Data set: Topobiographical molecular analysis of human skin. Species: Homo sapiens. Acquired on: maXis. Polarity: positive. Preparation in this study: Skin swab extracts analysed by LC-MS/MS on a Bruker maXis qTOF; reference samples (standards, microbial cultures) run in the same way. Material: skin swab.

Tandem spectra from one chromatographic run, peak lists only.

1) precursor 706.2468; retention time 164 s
Strong, >15% at m/z 365.136	181.048	366.141	389.122	390.125.
Weak, <15% at m/z 343.159	343.102	290.151	336.164	614.414	191.037	193.081	368.217	464.158	131.088	281.096	353.044	161.100.

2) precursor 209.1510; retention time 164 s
Strong, >15% at m/z 175.036	207.065	119.048	147.042	149.059	207.147	181.081	179.067	105.031	121.026	151.110	121.064	118.039	176.044.
Weak, <15% at m/z 192.040	146.106	183.162	103.055.

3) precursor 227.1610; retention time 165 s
Strong, >15% at m/z 207.064	175.037	208.067	119.048.
Weak, <15% at m/z 192.040	147.043	149.022	176.040	209.067	118.041	123.081	183.061	209.153	167.106.

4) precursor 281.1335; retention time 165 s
Strong, >15% at m/z 281.135.
Weak, <15% at m/z 165.086	237.196	139.035	251.124	279.148	105.071	181.063	173.090	225.072	189.092	99.043	107.051	120.080	126.991	167.098	187.114	212.060.

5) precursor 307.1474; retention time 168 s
Strong, >15% at m/z 307.150	181.049.
Weak, <15% at m/z 167.063	265.145	189.110	264.054	291.157	271.153	136.058	202.102	198.097	246.050	94.076	100.050	153.055	178.064	192.112	213.124.

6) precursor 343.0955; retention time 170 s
Strong, >15% at m/z 163.074	105.033	181.048	164.078	137.059.
Weak, <15% at m/z 341.192	106.036	293.175	149.060	311.226	325.088	153.090	103.059	283.151	231.139	109.099	291.188	124.058.

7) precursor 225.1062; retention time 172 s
Strong, >15% at m/z 209.153	151.110	109.099	123.078	127.111	149.131	191.141	133.101	169.123	137.096	167.141	173.131	155.103	127.071	135.078.
Weak, <15% at m/z 91.052	107.082	121.103.

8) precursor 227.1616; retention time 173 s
Strong, >15% at m/z 209.152	151.111	109.101	191.141	127.111	210.156	123.078	169.122	149.132	167.140	133.100	121.100	173.130	110.105	105.069	147.119	127.075	227.164.

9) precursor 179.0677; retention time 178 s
Strong, >15% at m/z 163.131	107.069	179.070	161.058	147.042.
Weak, <15% at m/z 119.048	101.097	108.073	121.062	145.120	150.065	151.111	146.063	151.048	160.022	106.989	120.053	136.054.

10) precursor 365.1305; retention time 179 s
Strong, >15% at m/z 365.135	236.137.
Weak, <15% at m/z 148.050	185.116	218.129	363.175	167.067	243.089	201.088	301.138	330.079	123.045	173.058	271.084	283.150	331.174	137.063	163.037.

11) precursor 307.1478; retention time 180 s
Strong, >15% at m/z 307.150.
Weak, <15% at m/z 291.151	305.132	211.071	263.113	291.105	122.072	221.123	199.077	229.061	161.068	181.069	205.069	108.038	229.148	105.071	156.071	171.069.

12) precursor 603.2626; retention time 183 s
Strong, >15% at m/z 415.163	227.059	245.069	209.046	365.132	265.106	417.171	395.201	263.079	167.069	416.167.
Weak, <15% at m/z 359.107	207.069	181.048	265.144	209.075	211.096	163.077.

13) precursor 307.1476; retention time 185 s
Strong, >15% at m/z 307.150	167.101	305.136.
Weak, <15% at m/z 251.204	273.140	214.092	258.865	206.072	249.069	127.081	168.089	121.069	151.035	263.153	95.088	123.081	223.142	232.981.

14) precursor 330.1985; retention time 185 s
Strong, >15% at m/z 149.059	155.105	295.163	313.174	105.033	159.075.
Weak, <15% at m/z 251.179	156.110	296.166	277.172	137.058	286.085	313.133	109.062	150.064	113.070	165.068	287.128.

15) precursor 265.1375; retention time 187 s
Strong, >15% at m/z 265.140	229.141	263.122.
Weak, <15% at m/z 249.148	209.116	205.083	149.097	231.136	247.083	189.086	109.064	172.121	208.109	218.069	228.131	155.105	156.993	191.113.

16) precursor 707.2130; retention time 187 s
Strong, >15% at m/z 365.133	181.049	182.053	343.101	199.057	193.083	366.134	344.105	393.187.
Weak, <15% at m/z 137.063	161.054	194.095	367.129	363.172	310.707	425.221	309.165	364.210.

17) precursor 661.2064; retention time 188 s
Strong, >15% at m/z 181.048	301.109	182.054	343.098	199.055	319.116	177.055	151.038	149.058.
Weak, <15% at m/z 209.083	178.074	137.060	325.089	153.056	241.079	349.188	365.136	273.111.

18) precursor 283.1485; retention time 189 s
Strong, >15% at m/z 283.151	253.085.
Weak, <15% at m/z 281.131	189.129	165.068	210.066	181.122	221.151	165.133	93.069	107.050	240.046	146.102	191.103	105.031	115.059	164.061	263.098.

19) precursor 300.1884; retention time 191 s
Strong, >15% at m/z 300.191	282.179.
Weak, <15% at m/z 158.093	257.076	143.103	254.188	223.130	283.185	112.085	125.094	163.071	267.161	135.117	171.116	201.089	121.097	249.157	275.257.

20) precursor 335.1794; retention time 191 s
Strong, >15% at m/z 335.181	105.031	150.060	149.059	319.150	299.147	266.070	302.112	223.160	108.076	173.053	243.071	95.049	333.165	91.054	144.092	235.067	325.658.

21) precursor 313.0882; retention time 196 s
Strong, >15% at m/z 149.059	279.136	295.080	311.182	105.032	151.039.
Weak, <15% at m/z 279.194	297.210	169.046	297.147	207.103	261.176	189.120	236.120	271.127	276.182	173.098	223.032.

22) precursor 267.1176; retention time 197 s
Strong, >15% at m/z 267.119	265.137.
Weak, <15% at m/z 245.042	130.079	157.103	231.143	191.109	106.041	215.061	249.152	258.078	109.064	131.085	161.098	247.091	105.069	151.076	163.105.

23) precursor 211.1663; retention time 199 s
Strong, >15% at m/z 149.059	105.033	175.145	191.107	95.048	150.061	105.069	107.085	211.166	109.099	133.102	193.159.
Weak, <15% at m/z 147.115	184.102	164.056	192.104	194.157	135.116.

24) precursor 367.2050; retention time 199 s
Strong, >15% at m/z 365.134	367.207	251.124.
Weak, <15% at m/z 309.165	365.187	347.181	349.198	293.137	331.192	265.141	291.156	258.088	234.124	249.149	171.126	205.089	143.082	284.121.

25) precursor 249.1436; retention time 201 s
Strong, >15% at m/z 249.145.
Weak, <15% at m/z 213.109	247.127	160.050	233.163	185.112	215.088	185.063	229.067	150.079	151.079	176.039	224.129	160.987	167.145	189.040	191.106	199.057.

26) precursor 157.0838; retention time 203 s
Strong, >15% at m/z 117.090	101.022.
Weak, <15% at m/z 137.094	121.068	157.085	135.039	93.071	129.061	118.094	123.076	140.080	97.101	97.937	119.085	129.094	111.078	97.992	109.101.

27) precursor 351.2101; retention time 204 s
Strong, >15% at m/z 351.214	349.197.
Weak, <15% at m/z 235.095	349.162	293.128	203.142	333.205	199.243	332.220	263.159	315.162	246.143	251.121	203.089	330.147	331.159	157.096	165.092.

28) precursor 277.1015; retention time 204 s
Strong, >15% at m/z 277.103.
Weak, <15% at m/z 275.199	268.129	237.085	187.146	110.113	129.972	175.068	257.121	119.085	160.085	229.073	275.105	105.069	194.972	201.011	123.094	136.115.

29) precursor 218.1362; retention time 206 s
Strong, >15% at m/z 201.111	129.054	111.043	202.112.
Weak, <15% at m/z 183.100	101.058	109.101.

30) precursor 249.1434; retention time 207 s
Strong, >15% at m/z 249.145.
Weak, <15% at m/z 218.080	247.087	123.045	198.063	216.051	201.113	123.081	226.110	247.122	141.068	173.058	206.089	231.127	231.163	233.026	139.007	174.109.

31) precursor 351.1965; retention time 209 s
Strong, >15% at m/z 349.197	171.067	181.132	349.153	105.032	254.130	335.184	253.106	268.060	124.987	249.160	332.192	210.110	241.132	271.094	130.077	170.059	291.148.

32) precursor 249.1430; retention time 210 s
Strong, >15% at m/z 249.144	247.084.
Weak, <15% at m/z 123.076	145.104	143.082	175.076	229.075	232.083	167.059	169.991	190.166	191.112	227.112	95.082	118.062	124.046	156.832	164.067.

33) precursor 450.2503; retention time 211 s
Strong, >15% at m/z 249.076	249.139	229.074	209.116	251.096	286.119	413.288	435.271	201.095	250.144	269.162	247.084	211.061	275.056	192.097	133.053	216.092	431.227.

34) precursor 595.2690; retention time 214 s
Strong, >15% at m/z 307.168	283.166	107.048	295.100	349.182	308.173	131.049.
Weak, <15% at m/z 361.179	350.181	325.186	213.126	157.063	593.324	211.073	133.062	163.080	259.079	251.157.

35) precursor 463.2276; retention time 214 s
Strong, >15% at m/z 283.166	107.048	284.167	307.169.
Weak, <15% at m/z 349.178	463.224	189.125	108.049	281.146	197.055	223.088	109.063	147.078	409.190	427.180	420.101	282.150	105.065.

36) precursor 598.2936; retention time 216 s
Strong, >15% at m/z 598.298	184.072.
Weak, <15% at m/z 124.997	245.137	185.074	595.341	596.207	349.191	401.219	236.095	573.839	135.071	411.130	472.418	435.119	460.080	148.185	479.362.

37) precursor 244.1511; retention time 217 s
Strong, >15% at m/z 227.126	209.115	163.111.
Weak, <15% at m/z 133.105	151.109	228.130	135.114	181.120	209.151	125.056	210.158	148.057	148.093	155.111	173.133	99.044	129.034	106.847.

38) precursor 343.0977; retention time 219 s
Strong, >15% at m/z 163.075	105.032.
Weak, <15% at m/z 164.082	181.047	293.209	167.108	111.079	123.079	127.076	289.179	199.059	117.068	275.202	311.215	182.051	285.144	287.162	137.098.

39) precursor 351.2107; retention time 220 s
Strong, >15% at m/z 351.213.
Weak, <15% at m/z 349.198	125.094	165.091	240.111	299.202	310.122	349.429	153.068	283.143	325.066	335.194	111.081	175.018	210.096	255.046	268.136	331.185.

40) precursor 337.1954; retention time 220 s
Strong, >15% at m/z 337.197	335.184.
Weak, <15% at m/z 275.161	275.254	211.063	267.050	199.038	128.116	151.074	174.059	209.163	212.057	125.096	126.065	127.110	171.136	207.135	211.152.

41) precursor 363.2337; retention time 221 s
Strong, >15% at m/z 163.074	345.227	164.077	105.033	173.117	155.108	195.097	217.142	167.070	291.187	203.128	326.205	211.062	193.121	327.214	361.243	209.114	361.180.

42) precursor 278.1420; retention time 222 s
Strong, >15% at m/z 155.107	229.072	210.102	247.083	201.094	173.115	109.097	156.110	263.169	215.064.
Weak, <15% at m/z 243.175	185.083	137.094	196.107	201.190	276.198	136.111	191.092.

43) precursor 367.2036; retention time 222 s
Strong, >15% at m/z 195.099	365.134.
Weak, <15% at m/z 365.193	367.206	196.102	243.098	207.100	213.100.

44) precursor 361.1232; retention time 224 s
Strong, >15% at m/z 163.074	105.033	329.099	164.078.
Weak, <15% at m/z 330.102	333.132	359.187	143.106	179.066	227.070	289.172	225.050	327.212	183.045	153.092	336.113	307.186	197.099.

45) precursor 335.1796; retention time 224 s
Strong, >15% at m/z 335.183	149.058	333.164	105.034	150.062.
Weak, <15% at m/z 172.074	207.104	129.099	147.040	166.100	186.071	205.003	250.124	285.107	121.049	151.082	159.076	185.058.

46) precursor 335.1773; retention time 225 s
Strong, >15% at m/z 335.181	149.059.
Weak, <15% at m/z 150.065	317.183	333.167	195.059	184.091	222.095	95.086	106.038	262.196	263.118	149.131	235.100	143.106	151.075	219.113	274.167.

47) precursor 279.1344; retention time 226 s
Strong, >15% at m/z 279.135	211.074	261.128	223.074	237.089	191.085	145.062.
Weak, <15% at m/z 189.069	197.058	245.151	225.093	251.106	203.090	165.068	155.106	277.141	231.083	219.081.

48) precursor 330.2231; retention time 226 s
Strong, >15% at m/z 149.059	105.032	295.189	209.117	150.063	279.140.
Weak, <15% at m/z 293.212	299.084	277.183	137.060	296.196	297.146	168.055	195.136	123.078	175.100	97.066	167.075.

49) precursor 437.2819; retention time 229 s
Strong, >15% at m/z 437.287	435.231	435.265.
Weak, <15% at m/z 217.145	416.126	199.094	246.109	263.133	305.119	291.189	435.146	135.049	237.150	287.014	308.063	405.200	333.095	211.135.

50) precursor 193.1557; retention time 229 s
Strong, >15% at m/z 105.033	177.090	123.044.
Weak, <15% at m/z 135.114	106.034	175.149	147.114	133.101	136.120	137.092	107.085	193.159.

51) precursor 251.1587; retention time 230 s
Strong, >15% at m/z 251.161	249.144.
Weak, <15% at m/z 105.031	146.999	217.046	235.067	174.025	222.107	234.153	105.067	228.084	233.047	234.114	122.057	175.144	191.103	205.086	219.116.

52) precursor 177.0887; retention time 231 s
Strong, >15% at m/z 177.090	105.032	165.044	106.035.
Weak, <15% at m/z 147.032	105.068	175.146	119.084	123.044	170.056	107.085	136.090	175.109	145.058	116.055	89.038	141.056	148.039.

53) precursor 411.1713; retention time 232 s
Strong, >15% at m/z 217.083	409.217	373.221	235.093	343.225	375.226	374.226	376.259	217.145	395.250	139.082	293.119	395.204	125.096	157.097	184.102	218.090	351.141.

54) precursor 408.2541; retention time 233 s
Strong, >15% at m/z 373.223	355.204	374.221	231.123	217.142	245.136.
Weak, <15% at m/z 221.154	228.128	356.219	183.137	261.114	171.100	203.130	250.071	290.690	167.019	385.136	405.188.

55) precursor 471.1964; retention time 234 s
Strong, >15% at m/z 309.148	261.108	310.151	262.114.
Weak, <15% at m/z 178.074	162.068	233.077	245.133	469.241	197.116	213.089	165.076	189.093	309.195	130.047	141.054	224.099	354.135.

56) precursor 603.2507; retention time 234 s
Strong, >15% at m/z 365.136	261.110	366.137.
Weak, <15% at m/z 387.144	121.104	147.115	365.189	337.100	255.069	367.144	569.343	151.099	340.211	343.149	561.971	117.053	331.134	532.339.

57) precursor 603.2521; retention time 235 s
Strong, >15% at m/z 365.132	366.141	338.106	163.072.
Weak, <15% at m/z 263.830	150.984	469.286	167.075	105.070	261.105	442.114	285.164	311.184	329.234	285.070	420.101	544.333	245.134.

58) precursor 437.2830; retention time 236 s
Strong, >15% at m/z 437.287	435.268.
Weak, <15% at m/z 213.109	435.232	94.076	227.125	121.062	169.122	209.152	301.141	368.243	211.097	313.112	400.192	402.230	122.103	149.087	293.211.

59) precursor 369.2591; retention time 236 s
Strong, >15% at m/z 367.208	367.135.
Weak, <15% at m/z 333.172	349.206	351.238	277.213	267.162	219.180	244.101	95.082	175.078	184.139	209.057	147.089	209.153	105.068	185.142	189.137.

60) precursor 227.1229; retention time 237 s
Strong, >15% at m/z 227.125.
Weak, <15% at m/z 149.058	225.109	109.103	127.110	147.118	151.112	109.064	105.033	141.094	202.102	131.085	167.103	209.158	161.088	193.117	211.071	125.092.

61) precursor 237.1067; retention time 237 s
Strong, >15% at m/z 163.075	105.032	164.079.
Weak, <15% at m/z 219.147	237.110	106.036	220.134.

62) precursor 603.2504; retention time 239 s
Strong, >15% at m/z 365.134	366.136	261.111.
Weak, <15% at m/z 367.139	229.120	363.173	601.320	262.111	301.100	453.270.

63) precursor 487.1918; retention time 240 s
Strong, >15% at m/z 325.141	261.108.
Weak, <15% at m/z 146.040	249.144	326.143	107.049	165.053	185.109	485.233	149.099	447.173	163.070	484.239	245.075	466.181	469.252	143.110	203.084.

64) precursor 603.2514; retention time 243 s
Strong, >15% at m/z 365.134	261.108	366.138.
Weak, <15% at m/z 367.134	262.107	178.998	198.013	197.015	367.202	284.174	365.192	452.762	365.096	367.103.

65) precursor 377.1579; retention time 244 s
Strong, >15% at m/z 258.100.
Weak, <15% at m/z 259.104	295.083	197.011	160.989	179.001	313.094	215.023.

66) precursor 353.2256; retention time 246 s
Strong, >15% at m/z 353.229.
Weak, <15% at m/z 351.217	141.087	223.133	146.034	235.082	255.104	261.041	219.139	301.217	171.113	207.147	221.133	227.052	279.216	335.184	257.162	107.092.

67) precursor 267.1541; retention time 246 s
Strong, >15% at m/z 267.155	249.138.
Weak, <15% at m/z 110.972	265.138	149.099	247.172	192.140	207.138	229.055	233.160	145.051	127.112	187.114	265.000	138.054	259.085	171.123	179.004.

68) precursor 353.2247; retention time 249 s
Strong, >15% at m/z 353.229	351.211.
Weak, <15% at m/z 333.207	121.097	351.130	177.086	277.108	140.146	176.111	189.121	198.080	251.169	257.131	195.159	207.052	253.253	297.115	203.103.

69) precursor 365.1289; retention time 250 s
Strong, >15% at m/z 363.210	135.081	349.194	153.087	229.106	233.150	236.126	258.104	335.122	109.066	164.018	194.099	201.102	234.092	263.130	363.178	167.108	182.071.

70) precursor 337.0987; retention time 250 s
Strong, >15% at m/z 335.217	335.179	326.193	288.147	112.994	221.151	319.193	109.065	105.002	139.049	141.073	213.075	227.190	236.092	120.080	173.093	181.085	227.082.

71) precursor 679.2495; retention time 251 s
Strong, >15% at m/z 337.104	365.135	366.139	367.154	677.385	569.329	133.064.
Weak, <15% at m/z 423.724	437.174	363.168	441.185	596.398	174.075	439.252	557.296	319.697	364.731	435.758.

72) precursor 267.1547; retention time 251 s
Strong, >15% at m/z 267.156.
Weak, <15% at m/z 265.137	125.097	265.182	161.100	167.104	231.179	216.130	185.992	208.141	209.080	232.104	189.130	109.027	143.111	236.110	249.118	99.076.

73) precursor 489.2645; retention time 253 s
Strong, >15% at m/z 471.258	283.153	453.248	227.128	265.141	435.233	163.112	209.115	245.140	175.107	261.105	301.164	472.267	355.178	237.116.
Weak, <15% at m/z 121.099	295.158	149.092.

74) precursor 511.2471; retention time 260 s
Strong, >15% at m/z 511.249	363.203	219.089	183.068	345.188	237.100.
Weak, <15% at m/z 143.111	509.241	107.088	367.164	364.207	475.290	131.081	91.054	229.127	297.235	509.293	243.062.
